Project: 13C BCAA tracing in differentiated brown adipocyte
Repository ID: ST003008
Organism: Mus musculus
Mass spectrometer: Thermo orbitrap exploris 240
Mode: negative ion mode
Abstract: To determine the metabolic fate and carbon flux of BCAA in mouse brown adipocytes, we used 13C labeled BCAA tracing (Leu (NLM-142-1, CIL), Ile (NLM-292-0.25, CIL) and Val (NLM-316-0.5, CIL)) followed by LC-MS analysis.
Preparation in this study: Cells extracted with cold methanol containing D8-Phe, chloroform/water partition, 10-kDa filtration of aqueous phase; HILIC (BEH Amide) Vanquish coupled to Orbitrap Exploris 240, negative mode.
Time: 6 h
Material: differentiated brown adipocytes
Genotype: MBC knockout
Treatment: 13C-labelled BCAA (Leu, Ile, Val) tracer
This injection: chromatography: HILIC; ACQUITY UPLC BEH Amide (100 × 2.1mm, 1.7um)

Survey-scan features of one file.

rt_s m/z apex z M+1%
358 784.7885 4.9e5 1 28
358 336.9712 4.5e5 - -
358 434.9477 4.4e5 - -
358 436.9062 3.9e5 - -
358 356.9406 3.6e5 - -
358 187.0014 3.5e5 - -
358 454.9174 3.1e5 - -
358 158.9701 2.7e5 - -
358 882.7654 2.5e5 - -
358 746.8520 2.4e5 - -
358 114.9803 2.0e5 - -
358 159.9652 2.0e5 - -
358 534.8836 1.8e5 - -
358 139.9756 1.8e5 - -
358 238.9940 1.7e5 - -
358 604.8657 1.7e5 - -
358 240.9523 1.7e5 - -
358 354.9238 1.7e5 - -
358 438.9042 1.7e5 - -
358 532.9251 1.6e5 - -
358 203.0741 1.6e5 - -
358 314.9803 1.2e5 - -
358 884.7438 1.1e5 - -
358 234.0846 1.1e5 - -
358 394.8955 1.0e5 - -
358 132.9465 1.0e5 - -
358 340.9269 1.0e5 - -
358 606.8639 9.7e4 - -
358 746.8323 9.7e4 - -
358 216.0280 9.6e4 - -
358 212.0331 8.6e4 - -
358 338.9684 7.8e4 - -
358 212.9574 7.7e4 - -
358 738.7759 7.5e4 - -
358 436.9459 7.1e4 - -
358 166.0622 6.9e4 - -
358 454.8803 6.9e4 - -
358 412.9071 6.7e4 - -
359 392.8796 7.1e5 1 7
359 182.0571 3.2e5 - -
